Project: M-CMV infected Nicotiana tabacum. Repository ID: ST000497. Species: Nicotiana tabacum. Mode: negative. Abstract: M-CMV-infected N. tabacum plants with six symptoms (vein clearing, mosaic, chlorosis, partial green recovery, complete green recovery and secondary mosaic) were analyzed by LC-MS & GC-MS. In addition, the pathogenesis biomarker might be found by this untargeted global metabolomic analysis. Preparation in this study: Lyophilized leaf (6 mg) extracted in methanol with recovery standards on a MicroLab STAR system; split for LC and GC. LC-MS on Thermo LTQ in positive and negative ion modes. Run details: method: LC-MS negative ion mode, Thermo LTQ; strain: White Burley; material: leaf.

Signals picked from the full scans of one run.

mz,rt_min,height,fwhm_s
189.1,0.74,1.1e4,2
260.2,0.74,6.1e3,5
415.2,0.75,4.7e4,2
453.2,0.75,1.3e4,2
283.1,0.75,9.0e3,11
259.0,0.75,6.4e3,2
437.2,0.75,5.5e3,3
253.1,0.77,2.0e4,2
158.1,0.78,1.1e4,2
284.1,0.78,8.4e3,3
188.1,0.80,1.2e4,2
173.1,0.82,1.7e4,2
341.1,0.82,1.4e4,2
116.1,0.87,4.8e4,3
174.0,0.88,4.8e3,3
260.0,0.89,5.8e3,3
329.1,0.94,8.0e3,2
122.0,0.98,7.7e3,3
222.7,1.01,1.8e4,20
395.1,1.02,1.1e4,2
197.1,1.02,1.0e4,2
151.0,1.07,3.2e5,2
209.0,1.07,1.4e4,2
343.1,1.07,1.1e4,2
268.8,1.07,8.5e3,2
312.6,1.07,6.7e3,2
148.1,1.09,7.6e3,2
122.0,1.14,7.0e3,3
330.1,1.16,1.3e4,3
100.0,1.16,7.4e3,3
246.9,1.17,2.1e4,2
405.1,1.17,4.7e3,2
218.0,1.18,1.7e5,2
309.1,1.18,5.9e3,2
180.0,1.19,3.3e4,5
168.0,1.21,2.7e4,2
187.1,1.23,5.0e3,4
150.1,1.24,1.0e4,6
242.1,1.25,1.2e4,3
244.0,1.27,1.3e4,3
328.9,1.33,8.8e3,2
315.1,1.36,1.8e4,2
289.1,1.36,1.4e4,2
283.2,1.36,9.0e3,2
243.1,1.37,3.1e5,2
486.9,1.37,3.4e4,2
111.0,1.37,2.0e4,2
306.1,1.38,3.6e4,2
279.0,1.38,1.8e4,3
281.1,1.38,5.9e3,3
133.0,1.39,5.7e5,2
377.0,1.39,1.9e4,2
191.0,1.39,6.5e3,3
419.2,1.39,4.8e3,2
130.1,1.40,1.4e5,3
341.1,1.41,6.6e3,2
355.0,1.42,5.3e3,1
218.1,1.43,6.7e4,2
236.9,1.43,1.1e4,2
243.0,1.45,3.7e4,2
285.2,1.45,9.7e3,2
346.1,1.45,7.0e3,2
166.0,1.47,7.2e3,3
216.1,1.47,7.2e3,2
305.0,1.48,4.9e3,2
285.2,1.50,4.5e4,2
142.1,1.50,9.7e3,2
501.2,1.53,5.5e3,2
419.1,1.57,6.4e3,2
385.1,1.58,3.1e4,2
282.1,1.58,1.1e4,2
299.1,1.59,1.4e4,2
206.9,1.59,5.4e3,2
134.0,1.60,2.6e5,2
197.0,1.60,3.9e4,2
180.0,1.60,6.8e3,2
170.0,1.60,5.3e3,2
355.1,1.60,4.9e3,2
268.7,1.60,4.7e3,3
260.9,1.61,9.4e3,1
293.1,1.61,8.0e3,2
232.1,1.62,7.9e3,2
293.1,1.66,1.1e4,2
446.2,1.66,5.1e3,4
357.1,1.67,5.4e3,2
473.3,1.68,8.6e3,3
330.2,1.72,1.7e4,2
328.1,1.72,6.8e3,2
146.0,1.72,5.0e3,33
136.0,1.72,1.4e4,3
385.1,1.77,6.2e3,2
258.1,1.80,8.9e3,3
307.1,1.80,8.5e3,2
251.0,1.80,8.0e3,3
354.9,1.87,7.5e3,2
172.1,1.92,1.5e5,2
171.1,1.92,8.2e4,2
170.1,1.92,4.9e4,2
231.1,1.92,4.7e3,2
169.1,1.92,1.6e4,2
337.2,1.94,1.4e4,2
164.1,1.95,2.3e5,2
186.0,2.02,1.3e4,3
739.0,2.02,1.3e4,2
241.1,2.02,5.9e3,2
129.0,2.11,5.2e3,14
367.2,2.14,1.0e4,2
349.3,2.15,1.2e4,2
208.1,2.17,1.1e6,2
417.1,2.17,1.9e5,2
254.0,2.17,2.1e4,2
625.9,2.17,1.9e4,2
648.4,2.17,1.5e4,2
439.2,2.17,1.4e4,2
664.4,2.17,1.2e4,2
455.2,2.17,8.6e3,3
207.1,2.17,9.4e4,2
415.4,2.17,1.0e4,3
253.2,2.17,5.4e3,2
412.1,2.19,6.8e3,1
203.1,2.20,1.3e5,2
407.0,2.20,5.8e3,1
337.2,2.29,9.4e3,2
279.1,2.34,6.0e3,3
299.2,2.42,5.8e3,2
146.0,2.42,5.5e3,44
337.1,2.42,3.1e4,2
421.1,2.47,1.8e4,2
351.2,2.50,1.5e4,2
344.2,2.55,7.1e3,2
126.1,2.57,1.8e4,3
467.2,2.58,8.6e3,2
320.2,2.58,7.6e3,2
214.0,2.69,4.8e3,2
261.2,2.72,4.8e3,2
683.0,2.78,5.3e3,2
472.3,2.78,7.1e3,2
203.0,2.83,1.1e4,4
171.1,2.84,2.0e4,5
164.0,2.84,1.0e4,4
686.3,2.92,1.6e4,2
198.1,2.93,1.5e6,2
200.1,2.93,4.8e5,2
398.9,2.93,1.4e5,2
419.1,2.93,1.5e4,2
243.8,2.93,1.4e4,2
821.0,2.93,1.1e4,3
620.3,2.93,9.2e3,2
618.2,2.93,8.8e3,2
234.1,2.93,7.9e3,3
634.2,2.93,7.6e3,2
293.2,2.93,6.8e3,2
823.0,2.93,5.4e3,2
236.0,2.93,5.3e3,2
245.9,2.93,5.1e3,2
638.2,2.93,4.7e3,3
397.0,2.94,1.7e5,3
396.3,2.94,2.7e4,3
421.2,2.94,1.1e4,2
282.0,2.94,9.0e3,3
636.3,2.94,7.4e3,2
818.9,2.94,6.2e3,2
467.9,2.95,3.8e4,2
269.2,2.95,2.8e4,2
470.0,2.95,1.4e4,2
702.3,2.96,6.1e4,2
681.0,2.99,2.7e4,2
227.1,3.03,1.1e4,2
716.3,3.03,8.7e3,3
385.3,3.03,4.8e3,3
215.1,3.04,1.1e4,3
188.9,3.04,8.1e3,2
190.9,3.04,5.7e3,2
385.2,3.09,1.3e4,2
716.3,3.09,1.2e4,3
686.3,3.09,8.9e3,2
702.3,3.10,2.1e4,2
479.2,3.12,6.5e3,2
146.0,3.12,4.8e3,13
387.1,3.14,1.5e4,2
430.9,3.14,8.6e3,2
488.8,3.17,2.9e4,2
509.1,3.17,6.7e3,2
779.8,3.17,6.2e3,3
777.8,3.17,6.2e3,3
242.0,3.18,4.1e5,2
244.0,3.18,4.0e5,2
486.8,3.18,5.7e4,2
484.8,3.18,2.9e4,2
486.0,3.18,1.6e4,2
484.2,3.18,6.0e3,2
328.0,3.18,4.6e3,3
229.2,3.22,8.9e3,2
535.2,3.25,2.0e4,4
698.3,3.25,1.2e4,3
598.2,3.25,5.5e3,4
413.1,3.26,6.2e3,2
521.1,3.32,5.8e3,2
146.0,3.34,5.2e3,58
343.3,3.44,6.2e3,4
